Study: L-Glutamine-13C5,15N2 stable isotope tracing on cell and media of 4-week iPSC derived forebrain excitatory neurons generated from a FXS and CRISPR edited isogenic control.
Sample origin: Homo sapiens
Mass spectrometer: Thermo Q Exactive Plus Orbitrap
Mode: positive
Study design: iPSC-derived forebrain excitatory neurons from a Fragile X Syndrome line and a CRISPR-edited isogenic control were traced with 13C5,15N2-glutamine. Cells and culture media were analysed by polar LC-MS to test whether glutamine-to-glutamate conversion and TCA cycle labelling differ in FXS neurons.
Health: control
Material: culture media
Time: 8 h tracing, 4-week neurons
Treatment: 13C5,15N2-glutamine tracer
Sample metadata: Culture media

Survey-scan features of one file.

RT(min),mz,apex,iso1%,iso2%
0.17,164.118,3.4e4,-,-
0.17,192.113,3.4e4,-,-
0.19,551.631,3.7e4,-,-
0.22,89.060,3.9e4,-,-
0.22,209.190,3.5e4,-,-
0.24,105.034,4.3e4,-,-
0.24,142.159,3.8e4,-,-
0.27,164.093,1.7e5,-,-
0.27,168.066,4.0e4,-,-
0.27,115.076,3.5e4,-,-
0.27,152.118,3.0e4,-,-
0.29,95.024,4.0e4,-,-
0.31,163.098,3.3e5,-,-
0.31,134.071,2.0e5,-,-
0.31,153.114,4.5e4,-,-
0.31,227.139,4.3e4,-,-
0.31,206.154,3.9e4,-,-
0.31,284.207,3.8e4,-,-
0.31,209.165,3.7e4,-,-
0.31,151.062,3.6e4,-,-
0.31,278.211,3.3e4,-,-
0.34,98.097,1.5e5,-,-
0.34,192.102,5.6e4,-,-
0.34,130.168,4.9e4,-,-
0.34,192.088,4.4e4,-,-
0.34,200.093,4.2e4,-,-
0.34,214.253,3.7e4,-,-
0.36,111.044,4.9e4,-,-
0.36,210.196,4.2e4,-,-
0.39,156.113,5.3e4,-,-
0.39,212.128,4.2e4,-,-
0.39,262.144,4.0e4,-,-
0.39,152.093,4.0e4,-,-
0.41,154.098,3.3e5,-,-
0.41,130.164,1.5e5,-,-
0.41,164.082,1.4e5,-,-
0.41,157.134,5.1e4,-,-
0.41,772.272,4.4e4,-,-
0.41,126.075,4.2e4,-,-
0.41,117.091,4.1e4,-,-
